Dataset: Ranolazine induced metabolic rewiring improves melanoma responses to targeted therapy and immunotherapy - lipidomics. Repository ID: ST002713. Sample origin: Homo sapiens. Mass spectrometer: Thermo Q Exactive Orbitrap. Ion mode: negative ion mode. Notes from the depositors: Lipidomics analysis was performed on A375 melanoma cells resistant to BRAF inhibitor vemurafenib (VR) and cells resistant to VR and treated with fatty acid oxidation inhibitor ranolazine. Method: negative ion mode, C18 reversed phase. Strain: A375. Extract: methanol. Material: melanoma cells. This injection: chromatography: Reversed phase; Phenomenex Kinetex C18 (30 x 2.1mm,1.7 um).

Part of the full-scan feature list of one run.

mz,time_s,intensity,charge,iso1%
339.1812,183,4.7e4,-,-
897.5889,184,1.3e5,-,-
871.5720,184,1.1e5,-,-
459.3694,184,9.2e4,-,-
467.4471,184,5.8e4,-,-
401.2546,184,5.4e4,-,-
223.1448,184,4.9e4,-,-
534.3541,184,4.0e4,-,-
441.3224,185,5.6e4,-,-
345.1920,185,5.3e4,-,-
299.2229,185,5.2e4,-,-
211.0971,185,5.1e4,-,-
239.1286,185,4.7e4,-,-
888.4772,185,1.6e5,1,56
699.4974,185,1.5e5,-,-
722.5348,185,1.3e5,-,-
773.5822,185,8.0e4,-,-
441.2497,185,6.4e4,-,-
297.1345,185,6.4e4,-,-
485.2761,185,5.7e4,-,-
405.2130,185,5.1e4,-,-
805.9629,185,4.4e4,-,-
224.0271,186,1.1e5,-,-
225.0248,186,8.8e4,-,-
327.2179,186,6.5e4,-,-
355.1764,187,8.4e4,-,-
269.1760,187,6.2e4,-,-
355.2128,187,4.6e4,-,-
799.9630,187,1.2e5,2,74
519.3908,187,8.5e4,-,-
686.4768,187,8.3e4,-,-
938.5905,187,7.5e4,1,92
397.2236,187,6.3e4,-,-
136.0755,187,5.6e4,-,-
876.5737,188,1.8e5,1,66
846.5486,188,1.3e5,-,-
1496.0823,188,1.1e5,-,-
399.2388,188,7.4e4,-,-
817.5352,188,7.1e4,-,-
183.1019,188,5.6e4,-,-
215.1647,188,5.0e4,-,-
714.5523,188,1.1e5,-,-
740.4991,188,8.0e4,-,-
269.1395,188,6.4e4,-,-
1493.1287,189,1.4e5,-,-
941.6111,189,7.8e4,-,-
255.1240,189,7.4e4,-,-
711.4481,189,6.7e4,-,-
285.1710,189,6.2e4,-,-
523.5097,190,8.9e4,-,-
501.2708,190,7.5e4,-,-
619.5674,191,1.6e5,-,-
701.5126,191,1.5e5,-,-
593.5515,191,1.4e5,-,-
327.2542,191,1.3e5,-,-
845.5080,191,1.2e5,-,-
614.3585,191,1.2e5,-,-
343.1402,191,1.2e5,-,-
521.4939,191,1.1e5,-,-
700.4944,191,1.1e5,-,-
551.5417,191,1.1e5,-,-
547.5099,191,1.0e5,-,-
903.5890,191,1.0e5,-,-
343.1768,191,9.9e4,-,-
665.5732,191,9.8e4,-,-
425.3275,191,9.2e4,-,-
795.5383,191,9.0e4,-,-
551.5046,191,8.4e4,-,-
387.1664,191,8.3e4,-,-
509.4215,191,7.7e4,-,-
539.3256,191,7.6e4,-,-
311.2593,191,7.6e4,-,-
457.2808,191,5.9e4,-,-
1270.7624,191,1.6e5,1,85
677.6094,191,1.6e5,-,-
869.5646,191,1.6e5,-,-
473.2829,191,1.6e5,-,-
721.6714,191,1.5e5,-,-
360.2393,191,1.4e5,-,-
635.5623,191,1.3e5,-,-
691.6614,191,1.3e5,-,-
772.5515,191,1.3e5,-,-
744.4976,191,1.3e5,-,-
623.5618,191,1.2e5,-,-
429.2136,191,1.2e5,-,-
481.4265,191,1.2e5,-,-
577.5204,191,1.2e5,-,-
445.2447,191,1.1e5,-,-
285.1349,191,1.0e5,-,-
735.6870,191,1.0e5,-,-
297.0472,191,1.0e5,-,-
649.6145,191,9.8e4,-,-
341.2334,191,9.7e4,-,-
383.2805,191,9.4e4,-,-
523.4733,191,9.3e4,-,-
509.4947,191,8.8e4,-,-
313.1296,191,8.7e4,-,-
565.5203,191,8.7e4,-,-
375.1667,191,8.6e4,-,-
299.1137,191,8.6e4,-,-
317.1243,191,8.6e4,-,-
357.1558,191,8.5e4,-,-
735.6512,191,8.3e4,-,-
637.5781,191,8.1e4,-,-
365.1639,191,8.0e4,-,-
361.1870,191,8.0e4,-,-
806.9701,191,7.9e4,-,-
477.2707,191,7.7e4,-,-
663.5939,191,6.8e4,-,-
347.1713,191,6.5e4,-,-
467.4108,192,1.2e5,-,-
770.5121,192,1.2e5,-,-
399.0972,192,1.1e5,-,-
459.2604,192,1.0e5,-,-
607.5672,192,8.5e4,-,-
467.3744,192,8.3e4,-,-
359.2079,192,7.9e4,-,-
531.2812,192,6.7e4,-,-
257.1758,192,6.7e4,-,-
836.5837,192,6.7e4,-,-
159.0652,192,6.4e4,-,-
273.0981,193,1.1e5,-,-
371.1718,193,1.0e5,-,-
461.2396,193,1.0e5,-,-
148.0756,193,6.9e4,-,-
327.1814,193,6.5e4,-,-
255.0873,193,6.5e4,-,-
517.2655,193,6.5e4,-,-
1498.0813,194,1.2e5,-,-
403.1980,194,1.2e5,-,-
419.2287,194,8.9e4,-,-
429.2492,194,8.4e4,-,-
918.6215,196,1.6e5,-,-
457.2446,196,8.8e4,-,-
565.5562,196,7.8e4,-,-
393.3739,197,1.7e5,-,-
763.7185,197,1.4e5,-,-
838.5980,197,1.3e5,-,-
1474.0847,197,1.2e5,-,-
679.6246,197,1.0e5,-,-
594.3756,197,8.1e4,-,-
327.2179,197,7.7e4,-,-
325.2385,197,7.5e4,-,-
225.1129,197,7.1e4,-,-
503.2865,197,7.1e4,-,-
286.1662,197,6.8e4,-,-
882.6217,198,1.6e5,-,-
251.0595,198,1.5e5,-,-
696.4951,198,1.5e5,-,-
415.2345,198,1.3e5,-,-
417.2138,198,1.2e5,-,-
835.5824,198,1.2e5,-,-
719.6560,198,1.2e5,-,-
867.6613,198,1.0e5,-,-
475.2557,198,9.0e4,-,-
733.7078,198,8.9e4,-,-
403.2337,198,8.6e4,-,-
385.2234,198,8.3e4,-,-
927.6152,198,7.8e4,-,-
433.2081,198,6.9e4,-,-
519.2807,198,6.3e4,-,-
279.2330,198,6.2e4,-,-
357.1925,199,1.5e5,-,-
704.5216,199,1.3e5,-,-
229.1445,199,9.5e4,-,-
227.1288,199,8.7e4,-,-
341.2697,199,8.2e4,-,-
311.2231,199,7.8e4,-,-
605.5878,199,7.7e4,-,-
884.6375,201,1.6e5,-,-
1460.1069,201,1.3e5,-,-
315.1817,201,1.1e5,-,-
1462.1192,201,1.1e5,-,-
365.2186,201,1.0e5,-,-
415.1982,201,1.0e5,-,-
473.2394,201,9.4e4,-,-
287.1502,201,7.9e4,-,-
357.2286,201,6.9e4,-,-
1478.1105,202,1.6e5,1,57
1166.7791,202,1.5e5,1,60
431.2293,202,1.3e5,-,-
649.5051,202,1.2e5,-,-
1485.1069,202,1.2e5,1,117
623.4898,202,1.1e5,-,-
1496.1093,202,1.1e5,-,-
169.0863,202,9.6e4,-,-
385.1876,202,8.8e4,-,-
399.2025,202,8.5e4,-,-
271.1917,202,8.4e4,-,-
187.0605,202,7.2e4,-,-
431.1924,202,7.0e4,-,-
395.3896,203,1.7e5,-,-
301.1662,203,1.1e5,-,-
357.1557,203,7.8e4,-,-
827.5617,203,6.2e4,-,-
1180.7931,204,1.6e5,1,59
401.2187,204,9.6e4,-,-
299.2593,204,6.9e4,-,-
299.1138,204,6.3e4,-,-
373.2232,204,5.8e4,-,-
327.1816,204,5.4e4,-,-
924.6705,206,1.7e5,-,-
761.7034,206,8.1e4,-,-
897.7111,206,1.0e5,-,-
547.4222,206,8.8e4,-,-
609.5589,207,1.8e5,-,-
647.5840,207,1.6e5,-,-
749.7033,207,8.8e4,-,-
909.6808,207,7.4e4,-,-
854.6733,207,7.0e4,-,-
808.6676,208,1.3e5,-,-
844.6434,208,1.1e5,-,-
950.6863,208,1.1e5,1,74
970.7210,208,1.0e5,-,-
906.6611,208,9.2e4,-,-
401.1819,208,7.4e4,-,-
297.2803,208,6.6e4,-,-
343.2126,208,6.3e4,-,-
824.6184,208,1.4e5,-,-
888.6697,208,1.1e5,-,-
883.6616,208,1.1e5,-,-
884.6746,208,1.0e5,-,-
745.7085,208,8.5e4,-,-
803.7489,208,7.7e4,-,-
953.6976,209,1.4e5,-,-
613.5045,209,1.2e5,-,-
809.6016,209,9.4e4,1,69
768.5909,209,7.9e4,-,-
856.6894,209,1.5e5,-,-
908.6757,209,1.3e5,-,-
766.3777,209,1.3e5,-,-
1396.9385,209,1.2e5,-,-
652.5887,209,1.2e5,-,-
640.5241,209,9.2e4,-,-
283.1193,209,7.9e4,-,-
914.6863,210,1.0e5,-,-
690.6047,210,9.5e4,-,-
355.1771,210,8.7e4,-,-
691.5522,210,7.3e4,-,-
387.1665,210,6.6e4,-,-
899.7245,211,1.7e5,-,-
799.6667,211,1.3e5,-,-
861.6810,211,1.3e5,-,-
685.5418,211,1.0e5,-,-
1435.9665,211,9.6e4,-,-
733.5976,211,6.2e4,-,-
810.6834,211,1.8e5,-,-
1347.9338,211,1.4e5,1,67
1385.9505,211,1.4e5,-,-
1473.9798,211,1.3e5,1,96
936.7080,211,1.0e5,-,-
952.7032,211,1.0e5,-,-
910.6928,211,9.8e4,-,-
747.7241,212,1.2e5,-,-
1118.8317,212,9.5e4,2,122
1132.3397,212,8.7e4,-,-
693.5694,212,8.4e4,-,-
508.5183,212,7.9e4,-,-
666.6054,212,5.6e4,-,-
887.7265,213,1.7e5,-,-
712.4869,213,1.6e5,2,79
954.7188,213,1.5e5,1,71
136.8905,213,9.8e4,-,-
916.6997,213,8.8e4,-,-
725.4948,213,1.8e5,2,82
794.4089,213,1.3e5,-,-
639.5578,213,1.2e5,-,-
1465.0014,213,9.9e4,-,-
687.5580,213,7.1e4,-,-
758.6048,214,1.7e5,-,-
732.6541,214,1.3e5,-,-
664.6262,214,1.2e5,-,-
700.4868,214,1.1e5,-,-
136.0758,214,6.9e4,-,-
713.4941,215,1.5e5,-,-
726.5021,215,1.4e5,2,80
169.0976,215,6.3e4,-,-
1120.8449,216,9.7e4,-,-
1108.3396,216,8.4e4,-,-
183.1134,216,6.7e4,-,-
1133.8489,216,6.1e4,-,-
399.2395,216,5.8e4,-,-
718.7170,216,1.4e5,-,-
1121.8501,216,1.2e5,2,112
1109.3463,216,1.1e5,-,-
155.9998,216,1.0e5,-,-
789.7712,216,9.8e4,-,-
156.2265,216,9.2e4,-,-
156.1113,216,8.9e4,-,-
163.0870,216,6.6e4,-,-
1392.9952,216,1.1e5,-,-
158.8904,216,9.7e4,-,-
159.0020,216,8.3e4,-,-
161.7849,216,7.9e4,-,-
605.4466,216,7.6e4,-,-
419.2298,216,7.2e4,-,-
161.8965,216,6.7e4,-,-
365.1641,216,6.3e4,-,-
397.3330,216,5.0e4,-,-
727.5095,217,1.6e5,2,79
822.4404,217,1.4e5,-,-
1470.0426,217,1.3e5,1,65
459.2610,217,6.3e4,-,-
477.2710,217,5.9e4,-,-
159.1178,218,1.1e5,-,-
159.2297,218,8.1e4,-,-
870.6249,218,6.7e4,-,-
843.5957,218,4.9e4,-,-
856.6814,218,9.9e4,-,-
728.5182,219,1.1e5,-,-
831.8185,219,7.0e4,1,67
890.7236,219,6.1e4,-,-
501.2716,219,5.0e4,-,-
830.5943,219,4.8e4,-,-
591.6093,220,1.6e5,1,46
736.6835,220,1.5e5,-,-
737.6320,220,1.1e5,1,51
211.1337,220,9.8e4,-,-
325.3116,220,7.2e4,-,-
823.5832,220,5.2e4,-,-
345.2289,220,4.3e4,-,-
439.3797,220,3.8e4,-,-
958.7489,220,1.6e5,1,50
932.7322,220,1.6e5,1,50
694.6721,220,8.3e4,-,-
801.8081,221,1.4e5,1,59
887.5638,221,3.6e4,-,-
873.8664,222,5.2e4,-,-
619.6411,223,1.2e5,1,43
765.6624,223,9.6e4,-,-
739.6469,223,8.8e4,1,51
791.6789,223,4.5e4,-,-
159.9781,223,3.5e4,-,-
633.6570,224,1.1e5,1,50
843.8558,224,8.3e4,1,64
915.9140,224,3.6e4,-,-
271.0832,224,2.9e4,-,-
491.2512,224,2.8e4,-,-
178.0981,225,3.7e4,-,-
767.6786,226,5.0e4,-,-
153.8678,226,4.4e4,-,-
201.0253,226,3.1e4,-,-
155.8649,226,2.8e4,-,-
661.6884,227,9.1e4,1,54
383.2450,227,3.1e4,-,-
138.0552,228,2.9e4,-,-
226.1086,228,2.5e4,-,-
675.7038,229,9.2e4,1,48
885.9029,229,7.4e4,1,65
715.6119,229,3.5e4,-,-
170.1180,230,1.5e5,-,-
153.1025,230,1.2e5,-,-
137.0711,230,1.2e5,-,-
223.1452,230,9.7e4,-,-
269.1512,230,7.8e4,-,-
216.1241,230,6.8e4,-,-
181.0977,230,6.6e4,-,-
149.0712,230,6.0e4,-,-
182.0818,230,5.5e4,-,-
171.1133,230,4.9e4,-,-
211.1450,230,4.5e4,-,-
255.1354,230,4.4e4,-,-
231.1351,230,4.0e4,-,-
197.0929,230,3.6e4,-,-
239.1403,230,3.2e4,-,-
190.0984,230,2.9e4,-,-
148.0759,230,1.2e5,-,-
150.0664,230,8.7e4,-,-
164.0823,230,5.3e4,-,-
139.0868,230,5.2e4,-,-
180.1025,230,5.0e4,-,-
172.0974,230,4.7e4,-,-
186.1132,230,4.3e4,-,-
225.1245,230,3.8e4,-,-
165.0664,230,3.6e4,-,-
179.0822,230,3.3e4,-,-
703.7353,231,1.0e5,1,47
785.6721,231,1.0e5,-,-
927.9505,231,7.0e4,1,67
796.5547,231,3.3e4,-,-
411.2031,231,3.3e4,-,-
717.7512,231,9.7e4,1,54
143.0454,231,4.9e4,-,-
793.5360,231,3.4e4,-,-
208.0978,231,2.9e4,-,-
847.5835,232,6.3e4,-,-
170.0817,232,4.7e4,-,-
327.1094,232,3.2e4,-,-
231.1432,232,3.2e4,-,-
226.1449,232,7.7e4,-,-
359.2083,232,6.2e4,-,-
383.1722,232,4.3e4,-,-
207.1138,232,4.3e4,-,-
313.2028,232,4.2e4,-,-
261.1459,232,4.0e4,-,-
253.1451,232,3.7e4,-,-
353.3070,232,3.6e4,-,-
321.1563,232,3.6e4,-,-
887.5644,232,3.0e4,-,-
241.1447,232,7.8e4,-,-
